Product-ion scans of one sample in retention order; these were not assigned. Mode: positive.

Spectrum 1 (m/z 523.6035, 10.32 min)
m/z (Th)	height
87.0539	15.5
270.2915	7.7
327.1978	14.5
403.2026	7.7
479.3275	7.3
480.3240	19.6
521.7483	8.6
523.5999	100.0

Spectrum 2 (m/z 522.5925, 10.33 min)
m/z (Th)	height
153.0896	58.8
174.1264	64.7
271.1291	37.3
319.2192	62.7
349.7350	62.7
356.9496	33.3
430.2712	31.4
439.1871	56.8
479.3044	80.4
479.3303	100.0
480.3180	76.4
483.0071	52.9
519.0454	31.4
520.2850	35.3
520.5908	64.7

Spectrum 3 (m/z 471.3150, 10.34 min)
m/z (Th)	height
96.0446	85.7
98.9844	78.6
133.1019	85.7
244.0899	100.0
349.1465	92.9
468.3186	71.4
468.5426	64.3
469.5262	57.1

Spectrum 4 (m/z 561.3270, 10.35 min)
m/z (Th)	height
81.0299	5.7
127.1182	5.9
133.0831	4.5
165.0895	6.3
180.1029	3.9
227.0380	4.9
282.3127	6.1
310.3156	4.9
405.0143	3.7
429.3732	9.2
474.8559	8.2
514.3845	4.1
515.3164	15.7
516.3201	4.3
517.3321	5.9
523.0383	4.5
555.2380	3.9
555.3629	4.7
556.2308	4.1
559.3774	65.1
559.5180	27.6
561.3232	100.0

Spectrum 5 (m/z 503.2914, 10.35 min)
m/z (Th)	height
400.2372	6.2
429.3688	6.9
432.9976	7.6
439.5323	7.2
443.2328	7.2
445.2455	6.2
457.2782	16.2
458.2939	11.9
461.9501	5.7
488.9585	4.5
500.0755	5.7
503.2866	100.0

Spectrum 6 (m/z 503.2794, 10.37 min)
m/z (Th)	height
133.9722	5.7
348.9721	7.1
437.2199	5.2
457.2722	17.8
458.2827	7.1
460.2853	7.3
460.3477	3.4
495.8174	5.2
500.3653	8.4
500.4073	3.1
501.2942	10.0
501.3450	12.5
503.2826	100.0

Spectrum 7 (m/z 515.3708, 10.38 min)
m/z (Th)	height
195.0991	55.0
256.8027	100.0
277.1784	62.5
400.2876	57.5
408.7852	57.5
488.3605	52.5
513.5116	42.5

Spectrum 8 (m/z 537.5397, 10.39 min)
m/z (Th)	height
254.2492	4.6
256.2629	5.2
281.2965	20.0
282.1921	5.8
282.2796	100.0
283.2839	18.0
284.1707	8.7
299.3039	24.6
300.3088	10.1
318.7868	5.8
399.3022	8.4
415.7999	5.5
426.7988	7.0
453.0177	5.2
471.7921	4.6
473.8025	11.0
491.2602	5.2
493.9911	8.7
495.2776	5.8
505.2975	8.7
534.5428	6.4
537.5350	73.6

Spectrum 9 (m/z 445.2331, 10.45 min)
m/z (Th)	height
240.9709	29.3
341.1882	14.7
353.6788	29.3
382.1971	24.1
399.2406	37.9
443.3266	100.0

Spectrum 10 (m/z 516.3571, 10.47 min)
m/z (Th)	height
136.1206	13.5
256.2486	22.0
344.1908	13.5
353.2343	14.2
384.4648	14.2
385.2980	18.4
447.3106	13.5
457.3748	35.5
469.3118	20.6
511.7908	17.0
514.2645	11.3
514.4108	13.5
516.3522	100.0

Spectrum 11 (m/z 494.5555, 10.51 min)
m/z (Th)	height
85.0993	38.2
87.0443	36.8
98.9813	27.6
203.1204	21.1
253.1350	34.2
319.7951	38.2
336.8013	21.1
363.3637	25.0
435.2740	26.3
453.3380	100.0
454.3300	25.0
487.8370	26.3
489.8047	29.0
492.8213	25.0

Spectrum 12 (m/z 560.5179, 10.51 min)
m/z (Th)	height
153.1636	2.7
226.1118	1.5
282.2757	1.7
371.0940	3.7
415.2242	1.8
430.3890	2.8
457.2341	1.9
483.7621	2.3
515.3031	2.2
515.3533	2.1
550.9283	1.9
555.4613	2.0
555.8491	1.4
557.3728	2.1
558.3434	1.7
558.3863	1.4
560.5207	100.0

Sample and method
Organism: Homo sapiens
Mass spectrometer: maXis
Study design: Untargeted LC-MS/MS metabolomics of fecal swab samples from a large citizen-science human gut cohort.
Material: feces
Extract: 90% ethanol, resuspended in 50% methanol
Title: AmericanGut3K dataset
